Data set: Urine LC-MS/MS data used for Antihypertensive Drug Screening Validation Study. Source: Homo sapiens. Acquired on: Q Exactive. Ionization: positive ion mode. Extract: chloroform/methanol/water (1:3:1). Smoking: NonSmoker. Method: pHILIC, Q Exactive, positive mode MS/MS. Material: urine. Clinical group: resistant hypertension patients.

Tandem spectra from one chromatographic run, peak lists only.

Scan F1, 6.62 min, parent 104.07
58.0655 (500);
60.0810 (999);
62.0601 (491);
63.0878 (92)

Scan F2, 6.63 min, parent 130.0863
57.0704 (37);
58.0651 (221);
59.9236 (32);
71.0492 (40);
73.0288 (48);
74.0964 (39);
84.0444 (71);
84.0808 (634);
94.0658 (42);
95.0495 (71);
104.8540 (36);
112.0756 (999);
130.0864 (464)

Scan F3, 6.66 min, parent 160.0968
55.0543 (37);
57.0337 (33);
60.0810 (53);
69.0335 (85);
70.0650 (213);
72.0811 (72);
86.0597 (163);
98.0602 (514);
98.0962 (874);
100.0756 (533);
116.0498 (46);
122.8996 (42);
124.0750 (62);
142.0864 (622);
160.0966 (999)

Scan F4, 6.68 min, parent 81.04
53.9979 (366);
54.0344 (999)

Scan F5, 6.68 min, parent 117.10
59.0494 (115);
72.0445 (495);
74.0965 (999);
100.0755 (689);
117.1027 (298)

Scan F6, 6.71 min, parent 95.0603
53.9978 (999);
54.0343 (815);
67.0294 (20);
68.0497 (33);
95.0601 (212)

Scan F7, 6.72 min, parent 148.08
64.9275 (999);
98.9307 (38);
121.0647 (41);
123.9650 (460);
124.9673 (348);
133.0523 (896)

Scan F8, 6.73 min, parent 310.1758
56.0500 (42);
65.0387 (23);
83.0601 (72);
84.0445 (737);
91.0544 (446);
101.0714 (29);
129.0655 (142);
130.0502 (999);
136.0755 (131);
147.0769 (110);
219.1121 (22);
247.1083 (42);
248.0899 (56);
265.1202 (122)

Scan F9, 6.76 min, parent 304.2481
53.0027 (35);
55.0548 (120);
69.0700 (798);
111.1163 (999);
199.1680 (122)

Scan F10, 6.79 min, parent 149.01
59.0494 (87);
62.9293 (560);
73.0650 (46);
96.0023 (22);
107.9867 (28);
121.9667 (87);
125.9975 (999);
134.0566 (94);
137.1081 (23)

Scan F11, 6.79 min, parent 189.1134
59.9218 (23);
64.9274 (41);
66.0340 (402);
85.9280 (28);
92.1268 (25);
107.0603 (999);
148.0867 (409);
189.1127 (690)

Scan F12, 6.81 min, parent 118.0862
53.0389 (12);
58.0652 (568);
59.0731 (235);
72.0445 (13);
76.0753 (89);
100.0754 (97);
109.9416 (11);
118.0860 (999)

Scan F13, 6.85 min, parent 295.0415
80.0498 (131);
108.0442 (874);
109.0524 (660);
141.0243 (91);
156.0478 (435);
170.0570 (24);
198.0585 (999);
278.0155 (126)

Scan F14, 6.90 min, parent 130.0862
53.0389 (43);
55.0419 (21);
56.0498 (25);
57.0169 (22);
57.0704 (28);
58.0655 (156);
67.0544 (57);
69.0699 (24);
73.0282 (51);
74.0964 (33);
84.0444 (151);
84.0810 (559);
85.0650 (23);
88.0753 (27);
94.0649 (38);
95.0433 (25);
95.0495 (52);
103.0545 (144);
112.0757 (999);
130.0866 (408)

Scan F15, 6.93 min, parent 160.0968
56.0498 (37);
57.0337 (37);
68.0497 (33);
69.0335 (204);
70.0651 (281);
72.0805 (47);
74.0601 (39);
86.0597 (151);
96.0809 (37);
98.0601 (746);
98.0960 (850);
100.0754 (569);
101.0598 (40);
112.0758 (53);
124.0763 (173);
142.0866 (788);
150.8373 (34);
160.0966 (999)

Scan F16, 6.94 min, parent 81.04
53.9978 (364);
54.0343 (999)

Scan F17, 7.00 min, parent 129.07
56.0499 (136);
83.0607 (999)

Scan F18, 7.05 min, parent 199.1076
53.0023 (30);
55.0543 (60);
56.0498 (58);
61.0284 (70);
66.0342 (147);
69.0701 (228);
80.0491 (80);
84.0446 (152);
100.0755 (89);
108.0679 (174);
109.0753 (153);
111.0554 (74);
111.1165 (164);
112.0760 (254);
120.0677 (27);
121.0763 (596);
122.0844 (26);
125.0710 (187);
129.1016 (33);
133.0760 (280);
135.0918 (451);
137.0716 (65);
145.0766 (96);
151.0854 (51);
158.0814 (76);
163.0873 (586);
181.0964 (404);
199.1074 (999)

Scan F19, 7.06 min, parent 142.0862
51.0204 (14);
55.0543 (102);
56.0498 (21);
68.0498 (236);
69.0700 (21);
70.0649 (30);
79.0538 (20);
80.0491 (15);
81.0572 (28);
96.0443 (18);
96.0811 (411);
98.0602 (104);
100.0755 (86);
101.0791 (50);
114.0912 (91);
124.0761 (119);
142.0866 (999)

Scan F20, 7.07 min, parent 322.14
62.9294 (381);
87.9000 (43);
110.0597 (72);
169.8741 (59);
187.8825 (999);
208.0332 (57);
210.8999 (62);
276.8136 (390);
298.9532 (100);
299.8327 (273)

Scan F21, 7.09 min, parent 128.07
55.0547 (46);
56.0497 (40);
63.9181 (33);
67.0419 (40);
67.0544 (42);
68.0496 (35);
68.8993 (31);
69.0340 (40);
80.0498 (34);
82.0651 (462);
84.0444 (456);
86.0603 (999);
100.0754 (208);
110.0595 (372);
128.0711 (769)

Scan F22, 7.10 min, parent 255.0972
53.0390 (115);
56.0499 (91);
81.0337 (488);
83.0599 (49);
84.0444 (999);
84.0809 (314);
109.0287 (396);
122.0971 (38);
126.0552 (124);
129.0654 (51);
130.0500 (832);
147.0768 (40);
150.0913 (257);
167.1192 (41);
210.0771 (21);
213.1244 (135);
238.0715 (21)

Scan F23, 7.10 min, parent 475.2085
82.0652 (35);
140.0492 (32);
152.0622 (127);
153.0700 (78);
163.0544 (45);
165.0704 (56);
169.0643 (35);
178.0631 (24);
178.0789 (57);
180.0813 (182);
190.0657 (342);
191.0740 (156);
192.0666 (63);
193.0636 (31);
205.0764 (131);
206.0826 (94);
207.0913 (999);
208.0758 (26);
225.1014 (98);
235.0954 (46);
241.1176 (39);
447.2052 (67)

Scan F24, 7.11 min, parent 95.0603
53.9978 (999);
54.0343 (756);
67.0289 (29);
68.0496 (82);
95.0602 (374)

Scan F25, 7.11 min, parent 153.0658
53.0389 (29);
65.0387 (14);
67.0414 (33);
69.9078 (6);
70.0288 (10);
78.0338 (27);
80.0492 (45);
82.0652 (11);
84.0444 (9);
86.0596 (9);
92.0496 (27);
95.0135 (6);
96.0444 (65);
100.0754 (39);
108.0442 (45);
110.0598 (158);
111.1164 (6);
121.9654 (46);
122.0229 (32);
123.9648 (26);
126.0554 (231);
129.1016 (6);
130.0502 (38);
135.0558 (22);
136.0393 (23);
144.9830 (14);
146.9804 (8);
153.0650 (999)

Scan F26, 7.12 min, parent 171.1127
55.0543 (56);
56.0498 (61);
57.0575 (117);
72.0446 (121);
83.0851 (39);
84.0445 (353);
84.0810 (108);
88.0393 (65);
89.0707 (27);
95.0126 (62);
96.0160 (97);
108.0804 (73);
112.0760 (143);
125.1077 (999);
130.0504 (158);
130.0642 (21);
130.0867 (75);
153.1027 (67);
171.1134 (719)

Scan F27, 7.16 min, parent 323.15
62.9294 (375);
169.8707 (41);
187.8829 (999);
210.8998 (101);
276.8145 (547);
281.8220 (24);
299.8324 (296)

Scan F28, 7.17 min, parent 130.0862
57.0704 (20);
58.0655 (185);
67.0544 (84);
69.0699 (22);
70.0649 (22);
73.0282 (89);
82.0652 (30);
82.0716 (23);
84.0444 (117);
84.0809 (527);
94.0649 (92);
95.0486 (43);
103.0545 (38);
112.0755 (999);
114.0495 (20);
130.0864 (529)

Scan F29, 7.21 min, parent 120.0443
51.9794 (21);
65.0388 (692);
92.0497 (999);
110.0597 (36);
120.0440 (765)

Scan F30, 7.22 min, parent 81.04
53.9978 (426);
54.0343 (999);
69.0335 (29);
78.0266 (25)

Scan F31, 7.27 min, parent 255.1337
53.0389 (90);
56.0498 (150);
67.0544 (40);
70.0649 (42);
80.0498 (96);
81.0336 (340);
81.0689 (23);
83.0607 (26);
84.0445 (835);
84.0811 (969);
94.0649 (33);
96.0443 (92);
98.0601 (33);
109.0288 (299);
117.0570 (23);
122.0959 (106);
126.0541 (111);
126.0917 (25);
130.0502 (553);
130.0868 (49);
132.0810 (48);
134.0596 (42);
135.0678 (23);
150.0914 (999);
167.1193 (43);
213.1217 (450);
237.1233 (25);
255.1341 (941)

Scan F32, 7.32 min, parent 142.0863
55.0547 (16);
56.0499 (64);
68.0498 (786);
82.0652 (26);
96.0810 (700);
100.0754 (80);
114.0553 (30);
142.0865 (999)

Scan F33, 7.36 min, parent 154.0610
52.0032 (14);
52.0182 (18);
53.0389 (15);
68.0132 (587);
69.0444 (69);
70.0649 (13);
80.0491 (34);
95.0243 (614);
95.0601 (63);
108.0443 (36);
110.0718 (20);
112.0502 (134);
126.0903 (17);
136.0501 (388);
136.0755 (15);
154.0613 (999)

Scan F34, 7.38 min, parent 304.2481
53.0023 (45);
55.0544 (126);
69.0701 (683);
84.0445 (101);
85.0286 (127);
103.0546 (53);
111.1165 (999);
130.0656 (906);
147.0767 (72);
158.0606 (51);
199.1691 (119)

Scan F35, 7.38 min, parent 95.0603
53.9978 (999);
54.0343 (672);
68.0496 (92);
95.0601 (716)

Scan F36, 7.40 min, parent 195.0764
65.0388 (175);
92.0498 (360);
120.0441 (999)

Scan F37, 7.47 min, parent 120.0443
65.0388 (688);
92.0497 (999);
110.0597 (23);
120.0440 (731)

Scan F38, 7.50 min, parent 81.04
53.9978 (324);
54.0343 (999)

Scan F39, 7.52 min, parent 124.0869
80.0498 (43);
83.0607 (185);
95.0126 (89);
96.0443 (64);
124.0865 (999)

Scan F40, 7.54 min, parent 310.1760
56.0497 (70);
83.0606 (34);
84.0445 (693);
85.0285 (43);
91.0543 (495);
102.0547 (25);
129.0650 (134);
130.0500 (999);
134.0595 (23);
136.0754 (111);
147.0768 (114);
219.1151 (26);
237.1093 (21);
247.1077 (33);
248.0906 (84);
265.1169 (135)

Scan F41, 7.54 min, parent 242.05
64.9849 (22);
65.0386 (36);
80.0491 (32);
82.0652 (27);
85.0099 (22);
109.0104 (23);
109.0526 (193);
110.0598 (408);
131.1629 (23);
137.0061 (34);
140.0162 (109);
148.0390 (35);
154.0322 (324);
165.0003 (25);
166.0973 (28);
182.0266 (999);
196.0440 (42);
224.0386 (96);
234.0741 (24)

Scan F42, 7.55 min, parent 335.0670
103.9826 (9);
152.0319 (149);
168.0679 (53);
204.0080 (93);
206.0242 (299);
247.0519 (134);
248.0347 (95);
276.8975 (11);
293.0548 (176);
335.0690 (999)

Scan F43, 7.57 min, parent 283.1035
55.0295 (23);
82.0398 (55);
94.0398 (34);
110.0345 (198);
110.0717 (20);
137.0453 (208);
151.0621 (999)

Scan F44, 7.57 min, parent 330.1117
56.0497 (29);
84.0444 (28);
94.0649 (29);
96.0442 (292);
108.0442 (46);
109.0515 (40);
112.0217 (75);
121.0102 (122);
130.0502 (45);
133.0524 (84);
138.0370 (54);
140.0160 (999);
149.0053 (191);
154.0866 (20);
162.0218 (23);
166.0321 (566);
167.0168 (50);
182.0264 (114);
194.0264 (49);
208.0439 (741);
225.0694 (94);
253.0639 (47);
254.0480 (23);
271.0730 (263);
295.0740 (72);
313.0823 (100)

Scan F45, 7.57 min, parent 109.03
58.0743 (54);
61.0117 (56);
62.9901 (999);
63.9384 (63);
65.0059 (577);
109.0325 (437)

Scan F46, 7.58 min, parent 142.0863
56.0500 (58);
68.0498 (850);
82.0645 (24);
96.0809 (670);
100.0754 (34);
114.0553 (37);
142.0865 (999)

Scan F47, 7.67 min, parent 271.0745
96.0444 (350);
100.0755 (70);
108.0443 (61);
112.0220 (90);
121.0104 (26);
140.0163 (999);
149.0057 (64);
150.0550 (87);
162.0219 (26);
166.0319 (168);
169.1332 (59);
182.0267 (299);
208.0412 (98)

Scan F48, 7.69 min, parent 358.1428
94.0650 (33);
96.0444 (256);
108.0443 (45);
112.0218 (50);
121.0102 (149);
130.0502 (49);
133.0522 (84);
138.0371 (52);
140.0162 (978);
149.0056 (195);
162.0219 (45);
166.0323 (786);
167.0170 (32);
182.0267 (107);
184.0418 (70);
194.0266 (45);
208.0415 (999);
225.0693 (170);
253.0636 (102);
254.0482 (47);
271.0736 (403);
295.0740 (152);
313.0836 (182)

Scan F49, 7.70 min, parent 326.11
64.9274 (37);
123.0536 (163);
149.8930 (57);
152.0322 (61);
153.1657 (45);
169.0582 (59);
171.2198 (40);
189.8824 (87);
205.9516 (45);
218.8939 (40);
233.2950 (45);
244.0058 (44);
257.9604 (46);
278.8130 (64);
309.0866 (279);
326.1133 (999)

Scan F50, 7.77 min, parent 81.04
53.9978 (369);
54.0343 (999)

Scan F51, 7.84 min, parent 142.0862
56.0498 (49);
68.0498 (810);
96.0810 (634);
100.0755 (89);
114.0553 (30);
142.0865 (999)
